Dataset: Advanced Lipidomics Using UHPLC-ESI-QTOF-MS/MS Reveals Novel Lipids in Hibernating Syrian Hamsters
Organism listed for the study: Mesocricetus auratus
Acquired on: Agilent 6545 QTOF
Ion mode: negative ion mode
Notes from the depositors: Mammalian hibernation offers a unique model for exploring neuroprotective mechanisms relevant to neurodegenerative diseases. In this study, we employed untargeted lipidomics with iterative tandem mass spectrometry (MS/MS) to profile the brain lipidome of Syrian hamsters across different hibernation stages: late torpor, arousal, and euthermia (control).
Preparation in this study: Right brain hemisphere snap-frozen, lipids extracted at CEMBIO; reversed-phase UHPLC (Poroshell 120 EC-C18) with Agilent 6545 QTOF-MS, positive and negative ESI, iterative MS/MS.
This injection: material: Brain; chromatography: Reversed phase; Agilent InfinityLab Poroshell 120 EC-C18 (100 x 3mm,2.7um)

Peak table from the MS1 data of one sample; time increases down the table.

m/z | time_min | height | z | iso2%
922.617 | 4.99 | 8.7e2 | - | -
830.552 | 5.00 | 6.5e2 | - | -
98.939 | 5.01 | 7.7e2 | - | -
754.503 | 5.01 | 1.0e3 | - | -
751.534 | 5.01 | 7.1e2 | - | -
812.509 | 5.01 | 6.1e2 | 1 | -
595.513 | 5.02 | 1.6e3 | - | -
614.491 | 5.02 | 1.5e3 | - | -
578.514 | 5.02 | 8.2e2 | 1 | -
709.508 | 5.02 | 6.8e2 | - | -
299.258 | 5.02 | 6.5e2 | - | -
1116.521 | 5.02 | 1.2e3 | - | -
1156.521 | 5.03 | 1.3e3 | 1 | -
766.474 | 5.03 | 9.0e2 | 1 | -
763.501 | 5.03 | 8.1e2 | 1 | -
789.495 | 5.03 | 6.8e2 | 1 | -
755.502 | 5.03 | 6.2e2 | - | -
732.517 | 5.03 | 6.0e2 | 1 | -
641.510 | 5.03 | 3.7e3 | 1 | 13
1115.018 | 5.03 | 2.6e3 | 1 | 24
1127.012 | 5.03 | 7.7e2 | 1 | -
630.486 | 5.03 | 2.3e3 | - | -
664.530 | 5.03 | 2.0e3 | 1 | 16
708.503 | 5.03 | 1.2e3 | - | -
701.475 | 5.03 | 1.1e3 | - | -
632.485 | 5.03 | 1.0e3 | - | -
1167.010 | 5.03 | 7.8e2 | 2 | -
745.499 | 5.03 | 6.6e2 | - | -
861.602 | 5.03 | 6.0e2 | - | -
680.525 | 5.04 | 2.8e3 | 1 | 15
1156.019 | 5.04 | 1.1e3 | 1 | -
158.975 | 5.04 | 9.0e2 | - | -
679.529 | 5.04 | 7.6e2 | - | -
1115.521 | 5.04 | 3.4e3 | - | -
594.510 | 5.04 | 3.3e3 | - | -
655.534 | 5.04 | 2.4e3 | 1 | -
904.617 | 5.04 | 1.8e3 | 1 | 41
692.508 | 5.04 | 9.6e2 | - | -
1126.009 | 5.04 | 9.6e2 | 2 | -
126.058 | 5.04 | 6.2e2 | - | -
